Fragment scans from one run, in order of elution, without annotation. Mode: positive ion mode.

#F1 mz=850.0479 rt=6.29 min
155.073 251
175.996 240
226.031 279
267.006 235
277.714 224
345.249 491
408.959 240
456.376 240
552.766 262
601.725 224
622.901 240
655.979 246
675.970 289
693.995 268
698.413 262
808.000 999
808.968 224
845.927 235

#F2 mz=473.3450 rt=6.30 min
95.082 126
120.083 111
124.114 93
163.065 134
200.068 95
214.946 103
220.987 119
222.119 106
305.145 108
313.141 106
313.289 126
317.658 101
319.826 90
355.433 101
382.663 90
405.185 108
446.523 132
473.343 999

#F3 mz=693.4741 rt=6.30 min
113.095 218
133.102 146
221.197 202
250.993 146
259.941 170
265.182 210
302.138 150
337.102 133
338.980 158
350.270 133
356.177 133
497.946 206
522.245 170
558.202 125
597.465 154
598.332 142
644.408 170
693.474 999

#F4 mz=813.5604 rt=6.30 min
197.977 845
337.143 553
350.725 615
356.894 661
371.160 569
390.824 553
400.244 769
404.948 692
405.281 630
432.798 722
447.121 600
460.378 600
488.241 553
522.272 553
534.128 615
537.404 999
549.117 584
635.768 676

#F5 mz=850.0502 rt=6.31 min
215.063 174
221.953 179
267.140 221
267.989 198
311.298 184
347.798 207
359.965 217
380.140 292
416.870 170
421.871 198
441.779 259
521.190 193
584.970 203
596.765 203
675.978 386
729.194 198
807.985 999
809.000 292

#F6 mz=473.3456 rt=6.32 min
136.920 93
141.071 111
178.115 102
178.894 82
184.890 85
264.181 100
270.779 82
288.145 113
298.266 122
305.201 89
313.201 87
316.121 91
340.142 115
345.227 96
403.188 87
468.126 111
471.405 91
473.343 999

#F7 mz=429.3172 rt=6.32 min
138.982 134
173.135 128
202.112 163
207.145 137
215.977 144
240.094 115
261.139 147
268.902 134
302.100 115
306.196 124
324.319 150
350.826 134
366.821 175
407.285 172
407.733 153
408.279 150
427.342 160
429.320 999

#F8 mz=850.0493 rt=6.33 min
105.033 191
208.896 167
256.229 171
359.943 171
386.832 167
399.317 183
423.217 159
470.027 175
514.794 207
516.783 179
518.885 167
543.957 167
611.780 179
690.342 243
807.995 999
809.004 310
809.050 239
846.494 171

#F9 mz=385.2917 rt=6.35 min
91.064 312
102.095 244
165.137 225
177.022 275
202.109 256
208.905 200
216.118 269
223.084 206
227.076 206
246.904 275
254.080 206
266.155 287
268.149 262
285.169 269
289.176 206
300.184 244
349.679 181
385.292 999

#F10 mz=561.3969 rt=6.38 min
103.949 243
139.076 161
157.087 165
185.128 226
197.065 156
210.132 161
283.227 182
307.155 200
335.241 187
343.240 204
345.245 195
351.120 161
358.822 165
362.148 217
398.176 256
511.319 178
546.755 200
561.397 999

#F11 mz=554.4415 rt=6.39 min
58.022 177
96.075 112
102.094 153
119.957 183
123.116 253
256.921 153
283.264 866
284.264 227
301.136 121
321.034 118
340.322 999
341.325 637
364.845 139
394.827 124
473.139 121
502.937 130
505.458 136
554.448 174

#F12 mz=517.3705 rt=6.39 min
115.127 82
168.926 105
173.080 94
259.172 103
260.879 111
277.737 84
288.838 94
293.146 92
296.063 92
318.716 105
343.151 86
389.134 86
435.340 119
465.452 84
479.137 92
492.463 103
515.273 84
517.370 999

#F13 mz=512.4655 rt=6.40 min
84.920 297
102.086 359
128.065 275
128.979 336
178.990 290
206.945 297
212.151 374
219.174 290
228.184 290
305.350 465
310.888 397
312.294 442
368.195 305
368.353 999
396.153 336
414.253 320
425.332 343
429.278 282

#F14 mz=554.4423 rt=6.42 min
102.090 148
115.048 135
120.078 151
123.117 151
124.118 124
134.987 141
227.814 192
257.061 108
278.165 141
283.260 999
284.262 151
297.926 114
340.324 589
341.323 212
342.346 111
367.356 124
406.893 118
429.174 145

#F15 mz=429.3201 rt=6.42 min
101.952 194
121.099 153
129.055 145
139.146 186
160.072 205
174.952 186
175.851 145
219.121 168
228.169 171
251.081 194
261.162 142
286.838 145
299.191 168
395.381 179
401.276 153
407.282 179
426.297 160
429.316 999

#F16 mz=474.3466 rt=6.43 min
139.076 505
186.121 446
197.104 529
206.118 364
261.908 400
264.870 540
269.961 364
316.970 400
345.215 376
347.167 411
352.038 564
362.985 470
375.328 388
404.187 388
420.841 376
471.344 388
472.295 446
474.342 999

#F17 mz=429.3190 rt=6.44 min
125.082 112
126.014 108
147.093 103
173.077 93
184.111 110
205.205 129
219.224 122
240.097 114
261.233 125
287.088 110
306.910 91
311.295 93
368.332 93
391.189 103
394.416 99
407.277 127
407.777 125
429.315 999

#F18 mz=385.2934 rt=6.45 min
102.091 103
132.076 81
142.123 67
153.054 94
169.094 82
181.052 75
184.982 73
201.860 81
210.089 67
240.118 111
240.905 92
281.150 67
289.193 69
299.067 69
321.226 86
340.197 92
363.307 69
385.293 999

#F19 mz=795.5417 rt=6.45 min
193.004 122
266.990 95
271.893 140
281.067 131
292.911 107
293.211 116
361.871 92
405.878 101
444.897 125
512.286 131
549.093 128
628.666 128
640.851 128
649.049 107
649.217 107
782.747 128
789.103 95
795.543 999

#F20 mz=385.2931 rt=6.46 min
109.065 158
133.091 218
134.078 186
198.128 178
199.090 142
235.136 214
253.100 154
284.175 170
297.781 162
304.186 154
309.198 510
311.305 158
337.204 170
357.244 174
358.807 210
364.241 170
382.349 194
385.293 999

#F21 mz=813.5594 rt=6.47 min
107.968 261
113.133 355
147.086 302
258.909 235
264.929 282
308.974 295
310.201 315
311.017 261
314.117 261
335.861 261
355.077 221
465.194 221
487.124 248
488.171 261
499.128 261
525.420 315
528.412 315
813.560 999

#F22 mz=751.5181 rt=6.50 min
213.004 199
225.029 328
251.071 236
284.135 166
297.174 180
309.215 278
315.682 264
330.173 162
386.264 166
395.919 222
465.169 162
527.182 176
531.312 190
554.741 162
583.805 171
630.929 268
710.891 162
751.514 999

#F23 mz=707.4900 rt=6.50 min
128.956 46
175.044 38
228.900 38
236.129 40
248.131 41
290.141 42
357.097 39
432.185 44
465.228 43
471.266 45
472.109 47
539.884 37
560.371 48
579.984 39
586.680 35
610.588 39
656.748 35
707.487 999

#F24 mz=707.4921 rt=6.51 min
184.887 48
239.123 59
261.001 51
279.111 70
321.237 63
327.081 46
339.137 52
345.126 47
395.250 51
413.273 59
457.721 49
525.274 67
537.404 51
552.227 63
625.307 55
688.470 48
698.744 59
707.493 999

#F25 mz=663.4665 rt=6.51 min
135.013 36
159.016 38
184.892 64
311.302 38
312.247 33
316.230 36
323.227 34
337.157 33
345.796 33
377.181 34
394.246 36
439.194 46
472.412 34
473.187 37
481.274 96
551.329 51
661.777 33
663.465 999

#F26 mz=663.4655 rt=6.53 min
126.064 31
187.091 33
283.243 36
322.944 32
327.078 40
355.219 39
373.234 34
376.232 46
377.257 35
383.133 43
404.092 32
439.183 36
481.258 52
529.635 40
549.388 35
603.122 34
658.221 38
663.467 999

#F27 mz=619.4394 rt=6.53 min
179.152 35
191.181 35
202.075 40
231.915 36
309.206 40
330.977 51
331.216 36
335.045 47
338.156 32
339.221 33
401.216 32
437.225 43
542.748 36
597.436 38
598.906 39
617.380 34
617.682 47
619.437 999

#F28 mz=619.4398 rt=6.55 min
50.905 33
107.096 31
134.087 30
145.018 29
165.140 32
190.164 35
197.101 29
219.110 31
226.950 33
226.974 32
243.129 31
291.241 39
437.244 34
537.838 32
561.108 41
567.239 33
577.433 33
619.437 999

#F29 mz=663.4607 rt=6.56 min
107.967 368
128.949 481
189.131 452
227.962 377
242.084 349
263.163 443
276.918 424
309.150 377
343.137 547
346.797 358
376.255 415
383.147 368
434.058 405
439.218 368
495.265 462
535.906 368
654.029 415
663.462 999

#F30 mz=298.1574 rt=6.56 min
95.088 135
108.045 148
122.093 132
131.076 132
136.052 179
137.058 163
142.080 154
145.066 160
158.104 258
166.938 141
170.067 182
199.061 276
231.930 135
238.081 160
240.119 176
242.095 999
242.160 148
293.357 204

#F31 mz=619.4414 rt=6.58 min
119.079 159
153.979 125
157.087 113
173.057 131
184.885 177
194.051 165
293.190 125
303.940 144
373.992 144
442.399 131
522.264 110
532.359 122
558.033 119
558.391 134
608.344 140
616.337 134
617.380 144
619.434 999

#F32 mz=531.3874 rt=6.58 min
135.003 71
161.146 57
162.994 71
177.014 61
191.963 77
223.096 64
238.960 56
269.252 65
321.123 61
349.199 67
355.291 60
414.197 64
433.950 73
463.869 59
472.218 59
509.844 60
529.241 61
531.384 999

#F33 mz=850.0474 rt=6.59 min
175.994 236
226.084 266
242.884 226
325.967 196
388.981 201
444.856 191
446.129 236
495.715 241
523.975 236
534.847 231
545.346 216
572.046 196
619.073 221
647.287 226
675.981 301
735.766 206
808.001 999
808.989 216

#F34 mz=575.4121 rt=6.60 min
232.112 87
237.167 73
288.182 80
297.122 101
298.139 103
309.213 83
322.980 92
340.010 87
368.355 96
407.271 117
470.856 76
515.242 85
517.367 83
533.402 76
572.374 76
573.448 85
573.789 76
575.411 999

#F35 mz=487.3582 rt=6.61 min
149.128 86
155.887 65
188.160 63
193.095 77
207.031 78
214.925 60
288.973 51
298.228 60
305.163 50
319.883 56
345.234 56
361.160 66
378.191 51
401.065 86
401.160 71
425.324 65
473.347 60
487.360 999

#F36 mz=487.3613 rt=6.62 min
95.084 41
116.986 44
121.079 46
138.059 44
140.077 40
140.143 53
153.008 41
163.070 48
179.981 52
189.210 41
275.727 56
281.915 54
291.145 43
299.914 43
360.690 47
404.279 45
411.442 40
487.360 999

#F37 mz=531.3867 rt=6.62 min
120.078 141
134.992 110
152.993 98
169.094 95
185.077 91
196.945 88
219.218 91
268.925 93
279.165 110
292.897 95
295.019 105
304.242 100
309.191 100
407.267 98
426.704 88
429.273 93
503.678 126
531.391 999

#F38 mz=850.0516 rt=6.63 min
183.928 267
303.243 320
331.824 331
348.990 250
383.216 256
386.335 261
388.992 238
391.938 226
400.311 244
403.032 232
410.325 267
452.930 517
501.113 267
563.996 250
675.988 575
808.006 999
808.981 563
809.080 314

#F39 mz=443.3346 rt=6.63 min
73.972 87
107.087 104
124.122 81
174.034 81
187.116 76
212.844 60
245.097 65
248.866 62
261.125 58
272.090 67
293.013 67
303.180 69
323.220 80
329.237 92
348.150 71
383.722 76
399.762 58
443.333 999

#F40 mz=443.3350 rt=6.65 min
98.029 103
131.076 86
148.124 107
163.154 97
167.074 86
194.112 88
213.059 141
304.885 105
315.155 147
328.681 84
337.208 90
341.226 86
355.156 99
367.145 90
376.706 84
388.411 103
409.317 86
443.332 999

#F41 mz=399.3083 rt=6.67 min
92.058 151
107.122 111
115.095 128
122.100 99
139.085 172
144.085 93
151.118 122
159.119 87
172.079 172
224.146 102
251.053 157
270.141 172
271.172 108
287.156 128
302.703 128
315.184 87
355.280 117
399.308 999

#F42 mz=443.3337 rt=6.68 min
92.046 118
150.087 127
155.922 109
165.091 112
173.135 133
178.944 192
194.961 112
327.874 133
332.271 115
336.168 109
339.786 102
344.879 105
378.911 105
381.166 118
387.349 109
408.461 121
418.269 155
443.329 999

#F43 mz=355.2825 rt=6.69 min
117.087 252
123.129 412
137.097 259
172.115 343
173.009 359
183.087 397
225.164 290
242.096 381
251.129 389
272.107 328
281.140 297
289.135 290
312.290 206
314.188 252
340.186 297
345.382 206
353.189 297
355.282 999

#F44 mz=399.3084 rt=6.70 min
89.090 291
120.078 351
121.103 278
129.071 278
132.080 291
156.890 331
159.974 251
186.023 265
186.099 291
197.065 251
200.116 271
236.120 357
239.853 298
249.136 245
299.102 212
300.173 245
331.209 291
399.305 999

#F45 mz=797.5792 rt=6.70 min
76.915 284
94.097 196
220.981 250
295.889 201
300.139 279
331.669 245
362.852 157
362.913 196
366.871 166
394.891 191
404.392 171
441.240 181
491.744 176
504.783 176
632.325 225
687.448 166
795.541 313
797.579 999

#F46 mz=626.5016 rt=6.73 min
139.071 365
159.067 480
163.032 423
165.068 547
190.018 423
199.163 461
199.186 384
205.139 375
279.075 999
287.851 375
311.288 442
315.152 423
316.238 480
325.870 461
328.317 490
368.348 442
411.011 394
513.477 403

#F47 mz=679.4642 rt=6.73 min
107.966 274
183.990 297
196.102 250
288.134 345
325.959 274
362.750 262
383.095 250
384.156 280
385.168 351
394.895 256
489.267 262
519.742 274
551.316 250
646.411 262
664.436 285
677.439 363
677.723 274
679.459 999

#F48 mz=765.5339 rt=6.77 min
137.109 106
189.098 103
208.980 109
216.911 117
303.187 103
375.291 100
385.186 123
396.942 123
413.014 137
419.299 103
425.270 126
452.341 106
469.082 106
488.417 98
512.214 98
532.538 123
752.203 114
765.533 999

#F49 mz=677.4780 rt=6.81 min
184.894 61
208.135 60
245.153 57
284.826 48
345.219 55
378.803 52
382.301 73
399.754 48
425.192 60
439.205 55
481.265 61
495.256 48
511.270 69
536.445 49
614.974 58
663.094 90
674.393 51
677.481 999

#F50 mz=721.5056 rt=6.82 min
133.981 127
249.935 127
267.152 169
283.836 153
311.288 140
337.223 179
349.176 146
352.270 137
385.164 140
387.306 127
432.728 127
528.989 130
529.804 130
629.755 140
674.035 156
675.472 140
685.451 130
721.499 999

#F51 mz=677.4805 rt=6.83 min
102.915 55
157.084 71
225.083 55
226.108 56
233.917 69
242.142 60
257.233 65
325.801 71
328.858 80
330.890 63
378.260 55
441.967 57
447.765 56
482.252 56
539.514 57
636.420 57
658.060 68
677.475 999

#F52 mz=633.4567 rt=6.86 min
203.146 36
205.179 37
241.863 40
288.922 38
293.916 47
319.257 42
331.270 40
341.855 38
406.142 57
445.145 41
533.310 57
537.330 48
542.685 51
549.746 46
586.280 38
630.929 45
631.154 40
633.454 999

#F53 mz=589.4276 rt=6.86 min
177.125 71
200.125 58
227.931 66
252.879 79
285.166 60
310.119 71
313.215 58
313.973 66
393.223 61
412.163 63
431.160 61
477.322 68
514.794 63
524.047 64
534.179 64
549.187 61
551.418 56
589.428 999

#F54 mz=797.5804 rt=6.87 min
101.058 245
144.989 320
158.993 265
159.061 353
397.842 326
415.185 292
539.181 245
547.094 374
599.817 231
655.653 258
686.472 299
696.447 285
720.395 258
724.257 320
748.997 380
793.817 347
795.526 387
797.575 999

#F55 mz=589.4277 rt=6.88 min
107.973 42
145.099 42
150.822 53
237.115 49
249.214 44
257.195 40
299.170 40
334.214 44
360.241 46
369.352 51
394.333 52
459.157 45
487.322 41
500.178 43
517.326 53
517.602 40
550.998 65
589.426 999

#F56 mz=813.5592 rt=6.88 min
129.991 999
147.091 711
184.885 768
257.141 883
357.267 826
369.242 615
380.381 673
474.846 711
481.339 634
487.208 653
514.221 653
514.993 730
534.666 596
561.442 596
595.564 615
619.255 711
727.979 634
811.658 596

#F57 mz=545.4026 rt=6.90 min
132.987 56
160.115 49
166.966 41
185.107 41
202.936 52
214.130 41
277.209 43
280.130 41
298.255 46
301.177 41
333.756 45
347.913 48
405.770 49
425.336 45
470.234 51
486.822 46
513.810 45
545.398 999

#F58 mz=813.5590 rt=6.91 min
190.859 205
219.177 250
225.044 216
267.852 222
300.873 261
337.102 233
372.788 200
388.886 228
472.416 222
479.333 228
500.601 211
501.024 255
555.248 222
670.020 205
810.518 233
810.540 205
811.301 250
813.551 999

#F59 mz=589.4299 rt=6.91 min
119.084 335
211.224 314
250.170 357
264.997 300
267.748 264
274.994 293
278.092 328
295.185 264
346.778 378
368.141 264
369.245 364
385.182 293
453.222 285
457.350 300
477.278 285
545.378 314
556.398 307
589.427 999

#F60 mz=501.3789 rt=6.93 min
95.084 57
162.902 57
171.786 49
184.882 51
209.988 51
211.056 61
227.142 60
233.168 61
297.139 56
305.169 49
306.161 61
313.176 51
326.826 53
327.967 56
328.223 59
412.088 63
462.909 61
501.376 999

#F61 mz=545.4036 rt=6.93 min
92.056 148
135.119 199
165.155 211
179.107 140
198.108 172
209.118 199
232.928 203
237.111 148
253.183 183
274.944 137
277.176 164
277.216 152
301.295 148
373.041 176
375.216 140
429.364 187
470.234 148
545.404 999

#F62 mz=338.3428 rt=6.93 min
89.061 241
109.099 171
136.068 237
137.097 338
141.938 210
150.084 338
151.133 187
152.111 206
173.182 175
185.849 179
195.089 354
224.128 999
225.074 190
225.138 167
226.132 167
236.150 179
245.078 222
336.251 894

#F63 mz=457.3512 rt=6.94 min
107.083 110
122.097 102
129.989 112
133.111 102
147.120 105
149.138 140
161.034 182
182.990 130
200.863 107
203.143 127
255.070 125
256.825 155
257.198 117
332.775 105
383.208 107
415.761 125
455.348 125
457.348 999

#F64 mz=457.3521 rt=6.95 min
121.110 77
142.158 101
144.082 86
157.112 88
169.149 77
174.113 88
215.098 88
217.154 95
219.171 77
225.947 105
243.970 114
247.114 90
313.208 108
321.380 80
334.171 75
373.260 101
417.235 88
457.349 999

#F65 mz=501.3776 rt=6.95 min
62.060 137
96.045 88
139.889 70
143.080 103
149.060 77
163.113 90
174.986 112
176.141 81
184.895 70
193.150 71
212.151 114
239.102 79
272.954 88
273.810 79
314.220 86
361.235 75
431.730 77
501.374 999

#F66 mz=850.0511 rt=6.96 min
120.985 335
121.027 274
132.080 335
157.127 305
174.000 256
190.084 262
325.808 280
328.963 274
337.940 323
351.172 256
416.991 286
417.378 262
432.926 256
563.969 286
675.973 347
679.419 262
741.163 292
807.999 999

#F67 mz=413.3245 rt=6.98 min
147.052 176
197.137 142
208.112 146
217.107 172
228.139 161
232.212 138
252.091 183
272.202 187
283.270 138
293.122 127
301.108 198
304.225 202
331.386 210
343.996 127
389.240 176
395.243 153
396.359 153
413.321 999

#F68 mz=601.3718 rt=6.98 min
85.041 716
107.049 675
141.814 567
159.094 594
163.116 661
183.084 661
200.150 580
268.129 567
324.186 594
346.915 594
365.203 580
457.389 594
473.278 635
502.072 580
518.223 621
548.320 621
554.386 999
599.369 716

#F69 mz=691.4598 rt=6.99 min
184.887 379
185.893 393
199.110 331
202.174 289
222.134 255
243.147 276
243.942 255
270.979 303
315.958 324
402.756 262
426.951 303
480.100 338
498.266 262
505.351 248
532.883 248
548.674 248
591.903 420
691.456 999

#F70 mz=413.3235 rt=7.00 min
47.910 136
104.051 114
109.103 280
123.118 128
158.978 242
163.156 114
173.085 109
184.166 128
196.113 131
254.032 122
316.100 136
344.284 120
366.421 133
371.356 142
373.188 139
407.279 125
407.789 122
413.323 999

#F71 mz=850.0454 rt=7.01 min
235.912 202
355.216 207
380.210 226
385.190 207
397.029 221
459.311 202
495.808 221
499.160 221
553.252 221
565.434 207
602.404 305
636.953 217
675.993 280
685.534 217
693.987 350
789.215 290
808.000 999
847.033 217

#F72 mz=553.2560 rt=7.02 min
110.080 116
115.958 124
120.087 160
129.982 151
149.019 116
238.136 127
266.141 176
271.162 124
294.108 154
341.255 129
406.323 124
416.955 149
420.192 116
550.638 206
551.017 116
551.409 116
551.626 220
553.256 999

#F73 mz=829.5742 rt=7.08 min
226.948 384
258.109 369
267.087 376
409.237 362
458.782 362
553.346 376
595.667 311
647.453 348
685.455 304
716.443 340
717.452 333
718.462 659
743.934 355
754.473 420
755.501 861
756.512 420
757.499 999
811.566 348

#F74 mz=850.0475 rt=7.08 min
145.075 296
175.980 244
176.001 325
185.113 256
219.171 261
257.965 285
267.006 366
274.179 256
289.941 267
320.880 256
407.283 279
452.282 267
455.412 267
485.005 273
506.689 279
675.976 325
685.446 540
808.007 999

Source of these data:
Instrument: maXis
Preparation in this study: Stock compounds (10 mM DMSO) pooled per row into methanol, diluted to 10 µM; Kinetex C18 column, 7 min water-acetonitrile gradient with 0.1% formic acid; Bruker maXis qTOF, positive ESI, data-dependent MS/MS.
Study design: A library of known pharmacologically active compounds was pooled by plate row and analysed by LC-MS/MS to build reference spectra for a spectral library. Each run holds a pool of compounds from one library stock plate, with no biological comparison.
Run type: standard
Dose: 10 µM
Extract: methanol
Title: NIH Pharmacologically Active Library
MassIVE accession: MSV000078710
